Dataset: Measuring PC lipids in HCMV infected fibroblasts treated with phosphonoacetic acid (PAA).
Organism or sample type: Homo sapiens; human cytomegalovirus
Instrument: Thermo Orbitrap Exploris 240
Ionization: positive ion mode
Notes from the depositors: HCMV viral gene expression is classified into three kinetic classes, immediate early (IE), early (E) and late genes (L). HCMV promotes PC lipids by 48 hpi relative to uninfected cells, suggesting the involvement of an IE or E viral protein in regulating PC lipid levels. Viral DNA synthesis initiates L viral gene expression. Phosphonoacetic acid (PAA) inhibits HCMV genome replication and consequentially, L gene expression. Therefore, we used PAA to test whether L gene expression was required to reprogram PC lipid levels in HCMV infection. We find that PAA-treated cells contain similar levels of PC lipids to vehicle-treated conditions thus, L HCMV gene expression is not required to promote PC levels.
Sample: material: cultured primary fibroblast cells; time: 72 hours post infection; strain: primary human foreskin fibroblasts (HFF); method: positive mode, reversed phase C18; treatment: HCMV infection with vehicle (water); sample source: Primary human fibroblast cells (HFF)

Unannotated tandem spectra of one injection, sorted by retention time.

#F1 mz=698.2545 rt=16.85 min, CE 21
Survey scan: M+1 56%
698.2527 <100%>
295.1038 <56%>
221.0838 <49%>
202.0899 <38%>
102.1277 <30%>
639.0981 <25%>
667.2017 <24%>
326.8392 <22%>
487.7895 <21%>
472.2713 <21%>

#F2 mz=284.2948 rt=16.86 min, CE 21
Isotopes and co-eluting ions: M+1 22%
284.2945 <100%>
88.0756 <1%>

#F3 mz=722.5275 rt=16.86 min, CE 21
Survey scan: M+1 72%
722.5266 <100%>
663.4536 <33%>
607.3918 <27%>
551.3281 <18%>
495.2639 <7%>
141.0231 <3%>
156.2016 <2%>
240.2457 <2%>
608.3992 <2%>
132.8395 <2%>
254.0382 <2%>
102.9293 <2%>
389.3926 <2%>
118.0543 <2%>

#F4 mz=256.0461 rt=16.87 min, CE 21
256.0460 <100%>
194.0092 <64%>
88.0757 <7%>

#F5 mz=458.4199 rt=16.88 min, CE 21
88.1120 <100%>
60.9658 <78%>
359.4427 <74%>
241.2511 <72%>
387.6605 <70%>
176.8363 <66%>

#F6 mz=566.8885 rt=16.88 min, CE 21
311.3137 <100%>
158.9641 <70%>
283.2829 <60%>
328.3408 <58%>
310.3300 <54%>
282.2794 <52%>
327.3380 <49%>
281.2950 <46%>
300.3099 <46%>
430.9132 <38%>
310.3089 <37%>
103.8522 <34%>
483.6595 <34%>
391.8304 <32%>
429.1921 <31%>
314.0109 <30%>
317.1681 <30%>
392.0138 <28%>
112.8384 <25%>

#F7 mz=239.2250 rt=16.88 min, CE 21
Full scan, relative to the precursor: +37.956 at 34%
102.1277 <100%>
89.0597 <10%>
133.0645 <7%>
166.1883 <6%>

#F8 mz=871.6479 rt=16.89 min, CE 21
209.2014 <100%>
337.4025 <25%>
325.2187 <25%>
232.0196 <23%>

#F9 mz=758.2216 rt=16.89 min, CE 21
758.2217 <100%>
299.0617 <32%>
355.0708 <20%>
415.0360 <17%>
359.0290 <14%>
429.0890 <13%>
281.0517 <11%>
149.0449 <8%>
221.0846 <8%>
503.1067 <5%>
341.0180 <5%>
344.9782 <5%>
305.2334 <4%>
355.2649 <3%>
239.0949 <3%>

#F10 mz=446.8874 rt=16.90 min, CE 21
174.9384 <100%>
149.0234 <48%>
135.0936 <42%>
255.2240 <37%>
285.1059 <36%>
378.0020 <36%>
205.2099 <34%>
117.0882 <33%>

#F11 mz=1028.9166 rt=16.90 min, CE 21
202.0898 <100%>
257.0957 <73%>
119.0128 <72%>
958.1810 <64%>
332.9812 <62%>
512.1347 <61%>
966.9498 <60%>
501.7998 <60%>
190.9439 <60%>
707.4659 <58%>
277.0190 <57%>
118.9018 <57%>
133.0537 <54%>
304.0297 <54%>
489.6631 <54%>

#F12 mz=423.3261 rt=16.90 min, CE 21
423.3253 <100%>
71.8916 <6%>
175.2071 <6%>
208.9743 <5%>

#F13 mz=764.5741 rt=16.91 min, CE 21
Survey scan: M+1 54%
102.1276 <100%>
764.5739 <39%>

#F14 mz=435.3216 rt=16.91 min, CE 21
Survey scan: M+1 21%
435.3257 <100%>
199.9106 <32%>
53.9364 <32%>
307.3830 <32%>
233.1802 <31%>
362.4430 <31%>
83.9660 <27%>

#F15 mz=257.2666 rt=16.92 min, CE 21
257.2670 <100%>
195.0130 <2%>
196.0054 <1%>
194.0090 <1%>
75.9461 <1%>
102.9496 <1%>

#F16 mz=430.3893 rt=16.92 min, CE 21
158.9641 <100%>
60.0809 <15%>
64.9775 <13%>
430.3894 <7%>
362.3011 <5%>
176.8891 <5%>
303.9277 <5%>
224.1620 <4%>

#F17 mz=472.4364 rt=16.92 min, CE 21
102.1277 <100%>
189.2120 <42%>
158.9249 <38%>
122.0566 <37%>
95.0869 <37%>
315.2436 <37%>
386.8138 <37%>
64.9775 <35%>

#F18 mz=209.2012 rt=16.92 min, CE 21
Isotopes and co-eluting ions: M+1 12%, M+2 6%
209.2010 <100%>
149.0232 <4%>
167.0338 <1%>

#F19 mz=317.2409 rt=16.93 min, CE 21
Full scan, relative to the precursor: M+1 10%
102.1277 <100%>
252.1352 <8%>
307.0473 <8%>
53.9156 <8%>
170.0635 <8%>
54.0146 <7%>
142.0676 <7%>

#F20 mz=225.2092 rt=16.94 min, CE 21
100.1120 <100%>
102.1277 <98%>
88.1120 <15%>

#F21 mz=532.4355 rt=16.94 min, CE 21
142.1228 <100%>
397.7001 <26%>
400.2401 <26%>
59.0701 <25%>
64.9774 <24%>
61.0106 <22%>
104.1126 <22%>

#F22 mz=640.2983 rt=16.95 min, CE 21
102.1276 <100%>
103.1311 <18%>
489.2402 <16%>
598.9401 <15%>
173.1056 <13%>
343.8257 <13%>
250.9549 <12%>

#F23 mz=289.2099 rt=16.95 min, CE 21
88.1121 <100%>
195.0658 <10%>
134.0648 <10%>
129.0095 <9%>

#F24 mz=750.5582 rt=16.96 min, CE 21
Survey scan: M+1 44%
88.1120 <100%>
750.5582 <52%>

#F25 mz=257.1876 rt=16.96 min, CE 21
257.1876 <100%>
195.0128 <3%>
61.8937 <1%>
165.1595 <1%>
57.0346 <1%>
61.9389 <1%>

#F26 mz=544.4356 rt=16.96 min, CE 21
446.8575 <100%>
77.9043 <92%>
224.2332 <87%>
152.0019 <84%>

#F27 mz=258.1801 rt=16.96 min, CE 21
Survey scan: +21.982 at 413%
258.1789 <100%>
196.0051 <9%>
230.2472 <4%>
62.9268 <4%>
103.1070 <3%>

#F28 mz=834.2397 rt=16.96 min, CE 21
834.2412 <100%>
355.0700 <32%>
172.1698 <24%>
239.0957 <15%>
825.4000 <12%>
415.0355 <11%>
359.4407 <10%>
356.0701 <10%>
526.9333 <9%>
299.0591 <9%>
498.3774 <8%>
225.0435 <8%>

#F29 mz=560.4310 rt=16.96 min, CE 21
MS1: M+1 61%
170.1544 <100%>
158.9646 <91%>
208.3036 <58%>
59.8009 <56%>
193.7219 <53%>

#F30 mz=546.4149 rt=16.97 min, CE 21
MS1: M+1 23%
203.0856 <100%>
156.1385 <39%>
306.3376 <23%>
498.4197 <22%>
192.1568 <22%>
283.1277 <20%>
305.8235 <20%>
242.0469 <20%>
210.1357 <19%>

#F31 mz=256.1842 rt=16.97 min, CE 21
256.1840 <100%>
194.0092 <4%>
125.1072 <1%>

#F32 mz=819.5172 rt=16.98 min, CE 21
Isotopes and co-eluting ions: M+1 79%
156.1747 <100%>
623.2009 <45%>
320.0343 <39%>
113.8447 <37%>
442.9409 <35%>
399.3799 <34%>
299.2965 <33%>

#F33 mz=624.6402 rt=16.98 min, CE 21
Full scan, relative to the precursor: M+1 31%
88.1122 <100%>
513.2556 <67%>
569.3187 <34%>
360.1525 <24%>
311.6682 <22%>
452.8702 <21%>
243.0906 <21%>
352.8962 <20%>
108.9291 <20%>
318.1632 <20%>
457.1963 <19%>

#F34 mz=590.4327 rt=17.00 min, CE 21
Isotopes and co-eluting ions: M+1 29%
102.1277 <100%>
590.4374 <24%>
153.9329 <20%>
311.7662 <18%>
103.0420 <17%>
83.8710 <17%>
137.9350 <16%>
428.2722 <16%>
447.9180 <16%>

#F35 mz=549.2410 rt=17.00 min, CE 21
413.2670 <100%>
195.1501 <95%>
260.9773 <94%>
229.7655 <84%>
70.9863 <80%>
93.0102 <74%>

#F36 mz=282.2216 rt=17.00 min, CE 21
282.2217 <100%>
224.2635 <4%>
55.9812 <4%>
215.7756 <4%>

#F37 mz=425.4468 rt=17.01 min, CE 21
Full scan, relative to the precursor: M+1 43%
400.7842 <100%>
187.0664 <95%>
158.0139 <86%>
163.0779 <85%>

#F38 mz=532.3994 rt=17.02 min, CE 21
142.1226 <100%>
150.0059 <23%>
518.4505 <22%>
204.2458 <21%>
221.8349 <20%>
77.0197 <20%>
77.0689 <19%>

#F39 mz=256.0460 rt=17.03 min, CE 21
256.0460 <100%>
194.0092 <62%>
125.1074 <9%>

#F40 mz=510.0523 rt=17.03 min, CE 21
102.1276 <100%>
132.0749 <74%>
326.0408 <73%>
205.8376 <71%>
184.8391 <69%>
316.3656 <69%>

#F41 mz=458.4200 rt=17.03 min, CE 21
456.2105 <100%>
57.9446 <96%>
88.1121 <92%>
70.0104 <83%>

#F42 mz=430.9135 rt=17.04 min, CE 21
158.9640 <100%>
430.9154 <22%>
60.0809 <18%>
64.9775 <16%>
86.9393 <6%>
425.1324 <6%>
98.9846 <5%>
95.1192 <5%>
51.0474 <5%>
64.9357 <4%>

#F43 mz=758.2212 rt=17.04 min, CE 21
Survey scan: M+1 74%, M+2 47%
758.2208 <100%>
299.0616 <23%>
429.0880 <18%>
415.0368 <17%>
359.0285 <15%>
355.0702 <12%>
503.1077 <11%>
149.0448 <11%>
281.0519 <9%>
239.0951 <7%>
341.0183 <7%>
221.0845 <6%>
167.0554 <5%>
225.0438 <4%>
667.2841 <3%>
705.5950 <3%>
207.8485 <3%>
396.2869 <3%>
446.2961 <3%>
188.7813 <3%>

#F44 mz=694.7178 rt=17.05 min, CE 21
102.1278 <100%>
593.5953 <25%>
677.2013 <17%>
450.4174 <16%>
122.9752 <16%>
102.9037 <15%>
137.8706 <13%>

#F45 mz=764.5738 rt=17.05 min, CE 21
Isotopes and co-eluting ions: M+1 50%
102.1276 <100%>
764.5735 <37%>

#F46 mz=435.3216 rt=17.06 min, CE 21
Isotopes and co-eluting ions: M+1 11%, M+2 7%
435.3257 <100%>
383.1512 <30%>
424.8405 <28%>
175.9418 <27%>
360.6776 <27%>
423.8046 <26%>
293.8266 <26%>
330.8008 <25%>
126.1614 <25%>

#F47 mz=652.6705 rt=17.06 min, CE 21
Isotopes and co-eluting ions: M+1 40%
88.1119 <100%>
110.8751 <18%>
401.3074 <17%>
472.4044 <17%>
207.8003 <15%>

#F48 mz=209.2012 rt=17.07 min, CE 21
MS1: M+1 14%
209.2011 <100%>
149.0233 <4%>
167.0340 <1%>

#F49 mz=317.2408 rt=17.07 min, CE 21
102.1277 <100%>
70.9094 <11%>
74.9122 <9%>
218.9553 <9%>
202.0125 <9%>
217.8764 <8%>
221.1131 <8%>

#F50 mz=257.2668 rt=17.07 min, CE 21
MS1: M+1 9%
257.2668 <100%>
195.0128 <3%>
196.0050 <2%>
194.0101 <1%>
148.1893 <1%>

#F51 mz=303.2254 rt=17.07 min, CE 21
102.1277 <100%>
106.1374 <9%>
191.1167 <8%>
244.2486 <8%>
131.8906 <8%>
275.7013 <7%>
